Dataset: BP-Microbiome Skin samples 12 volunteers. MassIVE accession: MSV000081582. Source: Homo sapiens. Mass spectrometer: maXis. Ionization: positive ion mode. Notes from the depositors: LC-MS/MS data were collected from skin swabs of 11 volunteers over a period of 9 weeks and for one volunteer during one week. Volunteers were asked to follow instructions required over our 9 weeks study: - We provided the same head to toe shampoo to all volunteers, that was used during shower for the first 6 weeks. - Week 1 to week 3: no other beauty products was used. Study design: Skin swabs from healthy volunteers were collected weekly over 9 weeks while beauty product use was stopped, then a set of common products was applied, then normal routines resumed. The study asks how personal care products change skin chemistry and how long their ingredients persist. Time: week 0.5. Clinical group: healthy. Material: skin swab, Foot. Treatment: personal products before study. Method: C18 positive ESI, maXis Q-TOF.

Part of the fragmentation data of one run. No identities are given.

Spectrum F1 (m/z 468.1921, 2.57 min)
468.1864 : 100
312.1910 : 63
201.0546 : 61
140.0690 : 59
452.9081 : 58
159.1019 : 47
269.2606 : 46
196.0963 : 46
224.0885 : 46
364.1139 : 45
97.0303 : 39
186.0155 : 39
465.9250 : 36
465.1144 : 32
307.0351 : 31
308.1577 : 29
449.1843 : 28
424.0352 : 26
340.8940 : 23
450.8543 : 21
417.2670 : 18
225.0925 : 15

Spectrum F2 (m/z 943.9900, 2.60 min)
943.9832 : 100
864.0474 : 38
595.1487 : 38
741.1425 : 37
630.9984 : 36
291.0747 : 34
416.2200 : 34
400.0320 : 34
366.9949 : 31
301.1557 : 29
818.9778 : 29
834.9044 : 29
689.0747 : 28
875.9446 : 28
917.3130 : 28
357.1863 : 27
395.4765 : 27
515.1701 : 26
692.8842 : 25
511.2296 : 25
566.1929 : 25
810.3815 : 25
426.0558 : 24
534.2126 : 24
806.9952 : 22
462.8107 : 21
827.0991 : 20
939.0374 : 19

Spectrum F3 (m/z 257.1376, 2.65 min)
257.1365 : 100
223.0986 : 58
222.0073 : 51
177.1016 : 50
203.0638 : 50
144.1045 : 46
239.1473 : 45
195.0949 : 42
221.1639 : 42
241.1428 : 40
143.9995 : 38
243.1574 : 36
237.0247 : 35
133.0882 : 32
223.0571 : 31
162.9083 : 29
163.1113 : 13
239.1719 : 6

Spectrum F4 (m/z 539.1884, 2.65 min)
539.1842 : 100
307.1327 : 26
189.1001 : 22
157.0499 : 21
498.4863 : 21
321.9287 : 20
297.1569 : 20
212.0998 : 19
504.6793 : 19
297.1227 : 19
195.0927 : 18
193.0848 : 17
295.1692 : 16
465.1187 : 16
483.1814 : 16
347.1697 : 15
489.8908 : 15
537.2449 : 15
398.8163 : 14
458.2630 : 14
167.0704 : 14
235.0913 : 14
305.1396 : 14
510.0122 : 13
271.0938 : 13
328.7307 : 13
275.0292 : 13
253.0076 : 12

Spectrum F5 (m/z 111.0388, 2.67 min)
96.0226 : 100
88.0226 : 89
91.9486 : 69
109.0897 : 26

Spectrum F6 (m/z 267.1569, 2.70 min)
267.1548 : 100
231.1236 : 57
175.0931 : 53
213.1095 : 50
185.1202 : 49
249.1330 : 45
111.0865 : 38
173.0953 : 36
214.1137 : 35
221.1520 : 35
189.1684 : 34
203.1459 : 33
251.1957 : 32
167.1062 : 30
247.9108 : 30
215.1214 : 29
201.1448 : 25
221.0367 : 25
127.0711 : 25
139.0708 : 25
157.0834 : 25
142.9826 : 24
232.1261 : 24
250.1415 : 24
206.1690 : 22
158.1179 : 21
206.1147 : 21
249.0671 : 19

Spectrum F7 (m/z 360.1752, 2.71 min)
163.0746 : 100
332.2143 : 68
137.1086 : 60
181.0459 : 54
183.0261 : 53
181.0841 : 51
182.0484 : 50
314.1047 : 49
349.2172 : 45
175.0388 : 43
139.0755 : 41
99.0023 : 36
219.1315 : 36
215.0135 : 35
267.1573 : 33
313.2034 : 27
325.1540 : 25
229.1128 : 24
212.0736 : 20
105.0294 : 19
137.0620 : 17
327.0962 : 14

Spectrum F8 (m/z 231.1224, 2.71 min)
231.1256 : 100
111.0785 : 39
175.0964 : 28
223.0952 : 26
215.1094 : 25
193.1314 : 24
197.1217 : 22
202.9615 : 22
187.0360 : 21
150.0370 : 20
157.0892 : 19
95.0489 : 19
185.9257 : 19
219.9294 : 19
203.1258 : 18
176.1053 : 18
185.1107 : 18
213.1089 : 16

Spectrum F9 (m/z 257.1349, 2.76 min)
257.1335 : 100
83.0841 : 28
205.1938 : 27
205.1255 : 25
240.1471 : 23
95.0819 : 22
144.0852 : 18
238.0539 : 18
238.8828 : 18
123.0804 : 17
181.1241 : 15
199.0862 : 14
133.0766 : 13
221.1253 : 12
153.1431 : 10
194.0858 : 10
194.1191 : 10
194.1662 : 8

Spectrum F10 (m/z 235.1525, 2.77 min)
143.1038 : 100
219.1047 : 58
176.1345 : 49
95.0819 : 48
143.0752 : 45
174.0590 : 38
218.1115 : 35
217.1480 : 33
207.1062 : 32
173.0769 : 29
213.0009 : 29
219.1461 : 23
176.0079 : 22

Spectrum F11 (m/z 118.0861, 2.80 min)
118.0888 : 100
82.9446 : 25
91.0509 : 15

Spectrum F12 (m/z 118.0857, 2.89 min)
118.0844 : 100
116.9652 : 33

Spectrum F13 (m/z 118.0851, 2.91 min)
118.0860 : 100
100.9981 : 15

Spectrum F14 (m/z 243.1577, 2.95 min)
125.1088 : 100
189.1299 : 76
207.1146 : 71
207.1370 : 71
149.1010 : 66
125.0880 : 58
163.0755 : 57
209.1538 : 57
209.1135 : 53
161.1241 : 52
183.1039 : 52
219.8646 : 51
225.1130 : 51
109.0999 : 49
225.1399 : 39
135.0768 : 38
138.9793 : 37
214.0727 : 37
212.2674 : 35
143.0965 : 30
239.0086 : 29
125.1288 : 21
207.8821 : 19
123.0869 : 14

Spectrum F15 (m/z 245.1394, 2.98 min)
245.1427 : 100
168.1179 : 43
228.1870 : 42
235.1309 : 39
198.9489 : 39
231.0125 : 39
229.1385 : 37
228.1149 : 37
200.1621 : 36
221.0574 : 36
190.1129 : 34
209.1282 : 34
227.1240 : 33
97.0989 : 32
125.0956 : 28
189.1140 : 24
183.1068 : 23
229.0316 : 20
199.9821 : 17
232.8411 : 17
151.9401 : 10
227.8598 : 10

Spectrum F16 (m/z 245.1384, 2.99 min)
245.1349 : 100
109.0668 : 51
123.0839 : 44
211.1265 : 37
209.0908 : 36
86.1009 : 35
229.1098 : 35
191.0955 : 34
227.0593 : 31
125.0979 : 31
181.0387 : 30
97.0989 : 28
227.1367 : 28
153.0955 : 28
229.1761 : 25
98.1044 : 25
209.1541 : 24
99.0419 : 20
228.2200 : 20
147.0740 : 17
228.1299 : 17
156.1021 : 14

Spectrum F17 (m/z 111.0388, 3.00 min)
97.0264 : 100
87.0016 : 98
99.0063 : 97
100.0316 : 95
79.0182 : 93

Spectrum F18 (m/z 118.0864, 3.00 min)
118.0869 : 100
110.0781 : 10

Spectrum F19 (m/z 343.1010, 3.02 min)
181.0413 : 100
325.0980 : 69
325.1826 : 61
163.0749 : 60
280.2061 : 60
99.0439 : 59
219.1462 : 58
98.9786 : 52
325.0678 : 50
181.0603 : 47
247.0788 : 46
173.0874 : 45
317.0569 : 44
243.1573 : 40
151.1032 : 39
153.0866 : 38
251.1641 : 37
341.1581 : 37
303.0213 : 35
309.2124 : 34
145.0509 : 30
271.0739 : 28
211.1049 : 21
325.3869 : 15
182.0511 : 14
318.7512 : 12
151.0079 : 5

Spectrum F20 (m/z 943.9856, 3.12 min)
943.9991 : 100
603.2139 : 67
407.0601 : 48
412.1577 : 48
205.0600 : 47
665.1758 : 44
170.9831 : 43
725.0537 : 42
167.0728 : 41
363.1643 : 41
364.1515 : 41
455.0297 : 40
553.1279 : 40
454.0168 : 39
325.1645 : 38
940.9869 : 38
752.0872 : 37
387.0064 : 36
593.2050 : 36
626.9396 : 36
269.0353 : 34
546.9597 : 34
365.1754 : 34
612.9764 : 34
724.0103 : 33
640.4259 : 32
367.2178 : 31
526.1013 : 31

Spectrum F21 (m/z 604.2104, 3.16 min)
604.2038 : 100
305.1255 : 60
237.0765 : 44
440.1637 : 43
255.1272 : 40
266.0861 : 39
401.1418 : 37
184.1007 : 34
265.1368 : 34
212.0938 : 34
212.9894 : 33
318.0701 : 33
397.0869 : 33
368.2105 : 32
373.0404 : 32
390.1023 : 32
450.0608 : 31
601.2773 : 31
307.1499 : 30
358.1373 : 30
249.1518 : 30
119.0840 : 29
339.2148 : 29
441.1582 : 29
323.1460 : 28
310.1184 : 27
403.1909 : 27
285.0822 : 26

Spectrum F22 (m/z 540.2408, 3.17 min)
177.0928 : 100
331.1583 : 50
221.1159 : 47
137.0577 : 43
163.0746 : 38
182.0564 : 35
287.1255 : 34
233.0776 : 30
339.1196 : 24
461.2166 : 24
178.0878 : 23
395.4763 : 23
507.4854 : 22
508.4956 : 22
278.0936 : 21
311.1258 : 21
339.2061 : 21
450.1115 : 21
103.0503 : 20
181.0493 : 20
284.1518 : 19
203.1062 : 19
253.0870 : 19
213.1113 : 19
288.1264 : 18
538.2957 : 18
189.0877 : 18
295.1212 : 18

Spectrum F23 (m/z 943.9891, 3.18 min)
943.9895 : 100
866.6677 : 30
892.0691 : 28
205.0830 : 26
704.3549 : 26
807.1368 : 26
548.2397 : 25
421.1870 : 24
833.9688 : 24
641.0408 : 23
609.9835 : 23
481.1828 : 22
908.1904 : 22
818.1422 : 22
259.0961 : 21
926.1615 : 21
140.0667 : 21
355.9590 : 21
484.1964 : 20
364.1292 : 20
603.2072 : 20
805.3250 : 20
901.1528 : 20
545.2090 : 19
611.2067 : 19
481.0999 : 19
577.2159 : 19
503.2157 : 18

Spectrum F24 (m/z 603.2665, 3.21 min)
415.1577 : 100
263.0794 : 43
416.1712 : 32
227.0614 : 31
167.0717 : 31
245.0695 : 30
236.1073 : 27
181.0508 : 25
166.9881 : 23
199.0330 : 23
209.0530 : 21
323.0854 : 20
99.8746 : 19
268.1136 : 19
272.0273 : 19
212.0968 : 19
267.0924 : 18
264.0730 : 17
317.1208 : 17
281.0840 : 16
441.1418 : 16
235.1003 : 16
197.0439 : 15
445.1528 : 15
247.1414 : 15
415.2309 : 15
433.1685 : 15
190.0608 : 15

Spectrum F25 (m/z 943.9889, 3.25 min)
943.9873 : 100
665.1145 : 41
127.0442 : 26
393.2260 : 26
530.0988 : 25
544.9810 : 25
781.8875 : 24
181.0439 : 23
447.1387 : 22
137.0620 : 22
410.7021 : 22
501.2104 : 21
413.1471 : 20
621.1196 : 20
331.9533 : 20
745.3260 : 20
308.1610 : 19
237.1163 : 19
414.0042 : 19
343.1070 : 18
777.6353 : 18
307.1603 : 18
321.1300 : 18
506.0688 : 18
745.0709 : 18
455.2716 : 17
906.0339 : 16
368.9280 : 16

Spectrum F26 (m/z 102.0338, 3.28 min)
88.0225 : 100
98.0315 : 69
97.0283 : 66

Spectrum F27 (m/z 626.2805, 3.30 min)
411.1859 : 100
265.0884 : 67
357.1976 : 60
592.3149 : 58
414.1987 : 56
585.1183 : 56
191.0707 : 51
259.0799 : 51
451.2343 : 51
477.2185 : 51
293.1541 : 50
370.1167 : 50
548.8168 : 50
321.1446 : 50
586.1142 : 50
602.7529 : 50
623.2323 : 49
209.0793 : 48
363.1888 : 47
315.1559 : 46
345.0874 : 46
591.1253 : 46
183.0342 : 44
316.8589 : 44
620.0354 : 44
133.0514 : 42
216.9213 : 42
297.1443 : 42

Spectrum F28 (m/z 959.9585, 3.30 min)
959.9662 : 100
958.0008 : 80
499.1987 : 66
909.6884 : 58
638.3303 : 53
918.5959 : 52
593.1183 : 50
235.0699 : 49
376.3461 : 49
614.1686 : 48
289.0940 : 47
309.1566 : 47
365.0172 : 47
376.0955 : 46
429.1141 : 46
819.7347 : 46
410.9925 : 45
161.0814 : 44
677.2280 : 43
957.2849 : 43
331.1246 : 40
409.1769 : 39
712.2324 : 38
373.0598 : 38
755.8434 : 38
233.1536 : 37
316.1657 : 37
451.2005 : 37

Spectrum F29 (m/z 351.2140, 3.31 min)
205.1598 : 100
136.0793 : 91
151.1155 : 85
131.0868 : 76
113.0577 : 71
314.1611 : 71
334.1993 : 70
121.0379 : 68
208.0429 : 68
349.1802 : 65
207.0978 : 62
306.1996 : 62
193.0102 : 55
279.1291 : 55
333.1644 : 53
306.1649 : 52
237.0583 : 47
235.1248 : 45
239.0919 : 38
333.2079 : 38
182.0780 : 24
136.1188 : 23

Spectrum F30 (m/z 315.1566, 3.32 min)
107.0481 : 100
149.0555 : 93
133.0622 : 90
279.1325 : 48
302.1778 : 36
165.0952 : 34
191.1060 : 34
263.0791 : 34
281.1655 : 33
184.0739 : 31
105.0722 : 28
261.1512 : 28
245.2170 : 28
277.2061 : 28
297.1563 : 28
262.1480 : 26
283.0888 : 26
121.0642 : 25
278.1900 : 24
91.0529 : 21
238.0940 : 21
297.2700 : 20
253.8114 : 19
281.1422 : 19
205.1228 : 19
221.0841 : 18
298.1550 : 17
251.0981 : 16
